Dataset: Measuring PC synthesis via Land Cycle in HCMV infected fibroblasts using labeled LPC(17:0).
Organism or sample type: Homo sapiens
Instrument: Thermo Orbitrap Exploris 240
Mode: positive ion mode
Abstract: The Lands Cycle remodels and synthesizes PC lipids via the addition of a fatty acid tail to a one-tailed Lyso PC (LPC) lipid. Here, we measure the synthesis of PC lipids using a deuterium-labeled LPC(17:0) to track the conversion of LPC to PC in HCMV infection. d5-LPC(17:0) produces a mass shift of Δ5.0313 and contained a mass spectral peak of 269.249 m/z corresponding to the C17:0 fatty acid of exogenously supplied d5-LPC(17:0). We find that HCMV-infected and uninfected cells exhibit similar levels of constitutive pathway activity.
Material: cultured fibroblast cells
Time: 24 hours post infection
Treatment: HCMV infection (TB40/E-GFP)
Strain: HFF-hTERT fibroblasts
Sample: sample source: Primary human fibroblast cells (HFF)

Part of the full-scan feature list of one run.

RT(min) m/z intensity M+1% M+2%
7.57 641.655 4.2e5 - -
7.57 728.520 3.1e5 - -
7.57 667.652 2.1e5 - -
7.57 817.554 2.0e5 - -
7.57 834.238 1.7e5 - -
7.58 806.508 4.3e5 79 -
7.58 624.236 2.6e5 - -
7.58 872.574 2.2e5 - -
7.58 341.268 1.4e5 - -
7.60 742.574 5.4e5 - -
7.60 714.542 4.4e5 - -
7.60 627.534 4.1e5 - -
7.60 502.353 4.0e5 - -
7.60 804.574 3.6e5 - -
7.60 520.363 3.5e5 - -
7.60 705.562 2.6e5 - -
7.60 918.540 2.4e5 - -
7.60 419.262 2.3e5 - -
7.60 844.536 2.0e5 - -
7.60 279.159 2.0e5 - -
7.61 855.585 5.0e5 47 -
7.61 770.596 3.0e5 - -
7.62 706.574 3.9e5 40 -
7.62 842.589 3.6e5 - -
7.62 796.075 3.0e5 - -
7.62 479.320 1.6e5 - -
7.62 912.523 1.6e5 - -
7.64 679.650 5.3e5 - -
7.64 517.517 4.0e5 - -
7.64 825.559 2.4e5 - -
7.64 381.167 2.4e5 - -
7.64 377.215 2.3e5 - -
7.65 886.652 2.7e5 - -
7.65 782.506 2.7e5 - -
7.65 676.527 2.0e5 - -
7.65 908.633 1.7e5 - -
7.66 553.530 3.5e5 - -
7.66 744.634 3.4e5 - -
7.68 1465.102 5.6e5 - -
7.68 1486.081 3.8e5 - -
7.68 1493.130 2.6e5 - -
7.68 762.528 1.8e5 - -
7.69 824.555 5.1e5 - -
7.69 770.508 4.5e5 - -
7.69 780.589 4.2e5 - -
7.69 817.637 3.3e5 - -
7.70 893.558 4.5e5 - -
7.70 833.673 2.5e5 - -
7.70 502.410 2.3e5 - -
7.70 790.075 2.2e5 - -
7.70 809.083 1.9e5 - -
7.72 860.615 4.1e5 - -
7.72 816.588 2.6e5 - -
7.72 597.508 2.5e5 - -
7.73 731.577 4.5e5 - -
7.73 750.557 2.0e5 - -
7.74 804.550 3.7e5 77 -
7.74 769.620 2.5e5 - -
7.74 808.522 2.3e5 - -
7.74 802.581 2.1e5 - -
7.74 834.522 1.9e5 - -
7.74 792.565 1.9e5 - -
7.76 838.554 4.0e5 67 -
7.76 797.652 3.6e5 - -
7.76 861.617 3.0e5 - -
7.76 720.579 3.0e5 - -
7.76 395.226 2.7e5 - -
7.76 849.616 2.3e5 - -
7.76 865.646 1.8e5 - -
7.77 704.559 4.7e5 - -
7.77 478.389 4.5e5 - -
7.77 636.592 3.3e5 - -
7.77 813.558 3.0e5 - -
7.77 807.608 2.9e5 - -
7.77 855.543 2.6e5 - -
7.77 481.425 1.3e5 - -
7.78 733.593 5.3e5 - -
7.78 788.556 3.4e5 - -
7.78 818.590 3.3e5 - -
7.78 859.571 2.8e5 83 -
7.80 809.652 4.0e5 - -
7.80 502.293 2.4e5 - -
7.80 800.100 2.2e5 - -
7.80 422.218 1.9e5 - -
7.80 568.566 1.8e5 - -
7.80 926.539 1.7e5 - -
7.81 881.559 5.6e5 54 -
7.81 742.534 5.0e5 - -
7.81 580.546 5.0e5 - -
7.81 806.605 4.4e5 - -
7.81 848.614 3.8e5 - -
7.81 820.621 3.0e5 - -
7.81 858.552 2.9e5 - -
7.81 792.090 2.4e5 55 -
7.81 833.240 2.2e5 - -
7.81 602.529 2.0e5 - -
7.81 485.273 1.8e5 - -
7.82 854.540 5.2e5 - -
7.82 780.551 4.8e5 - -
7.82 886.590 4.5e5 45 -
7.82 802.114 2.7e5 - -
7.84 797.082 4.5e5 - -
7.84 680.479 2.0e5 - -
7.85 814.558 2.9e5 - -
7.85 981.735 2.5e5 - -
7.85 721.645 1.7e5 - -
7.86 758.605 4.1e5 - -
7.86 1361.864 3.5e5 70 -
7.86 690.543 2.5e5 - -
7.86 836.542 1.7e5 - -
7.86 772.610 1.6e5 - -
7.88 796.522 4.2e5 - -
7.88 817.588 4.2e5 - -
7.88 1340.885 2.7e5 - -
7.88 968.699 2.6e5 - -
7.88 419.315 1.8e5 - -
7.89 814.531 5.8e5 56 -
7.89 1122.786 3.5e5 68 -
7.89 946.718 3.5e5 - -
7.89 1144.768 2.9e5 - -
7.89 592.547 2.6e5 - -
7.90 692.558 3.9e5 - -
7.90 1514.114 3.5e5 - -
7.90 784.524 3.4e5 - -
7.90 667.671 3.1e5 - -
7.90 807.634 2.6e5 - -
7.90 847.688 1.5e5 - -
7.92 763.728 4.8e5 49 -
7.92 862.631 3.0e5 79 -
7.92 770.640 3.0e5 - -
7.92 560.479 1.7e5 - -
7.92 848.691 1.4e5 - -
7.92 489.415 1.3e5 - -
7.92 520.436 1.2e5 - -
7.92 469.219 1.2e5 - -
7.93 1148.802 3.6e5 60 -
7.93 380.352 2.5e5 - -
7.93 235.169 2.4e5 - -
7.93 858.520 2.4e5 63 -
7.93 808.664 2.1e5 - -
7.93 808.620 2.0e5 - -
7.93 842.589 1.7e5 - -
7.93 852.502 1.5e5 - -
7.94 1170.783 3.5e5 - -
7.94 563.464 2.9e5 - -
7.94 642.603 2.3e5 - -
7.94 523.472 2.3e5 - -
7.96 800.556 5.5e5 32 -
7.96 738.540 4.4e5 34 -
7.96 523.519 2.6e5 - -
7.96 1221.346 1.8e5 83 -
7.96 821.624 1.7e5 - -
7.96 840.547 1.6e5 - -
7.96 784.665 1.5e5 - -
7.97 874.591 9.9e4 - -
7.98 569.366 1.2e5 - -
8.00 850.631 2.6e5 46 -
8.00 816.548 1.9e5 - -
8.00 743.577 1.5e5 - -
8.00 853.646 1.5e5 - -
8.00 574.555 1.3e5 - -
8.00 630.478 1.3e5 - -
8.00 339.345 1.2e5 - -
8.00 546.360 9.5e4 - -
8.00 460.306 8.8e4 - -
8.01 761.652 5.3e5 49 -
8.01 840.637 3.9e5 - -
8.01 828.548 3.4e5 58 -
8.01 634.540 3.0e5 52 -
8.01 795.570 2.8e5 - -
8.01 718.634 2.2e5 58 -
8.01 846.597 1.2e5 - -
8.01 835.656 1.1e5 - -
8.01 804.589 7.6e4 - -
8.02 639.495 3.6e5 38 -
8.02 251.164 2.1e5 - -
8.02 617.513 1.5e5 - -
8.02 696.650 8.6e4 - -
8.05 590.548 5.7e5 48 -
8.05 669.686 3.3e5 47 -
8.05 869.559 2.1e5 - -
8.05 550.556 1.9e5 - -
8.05 584.525 1.8e5 - -
8.05 695.682 1.5e5 - -
8.05 809.624 1.4e5 - -
8.05 804.091 1.2e5 - -
8.05 634.576 1.1e5 - -
8.06 766.655 4.0e5 - -
8.06 792.641 3.6e5 - -
8.06 834.653 3.3e5 - -
8.06 860.613 1.9e5 - -
8.06 855.662 1.4e5 - -
8.06 674.504 1.0e5 - -
8.06 517.447 1.0e5 - -
8.08 776.556 5.0e5 - -
8.08 589.480 1.9e5 - -
8.08 668.619 1.5e5 - -
8.08 946.572 1.2e5 - -
8.09 895.574 3.6e5 47 -
8.09 862.571 3.1e5 49 -
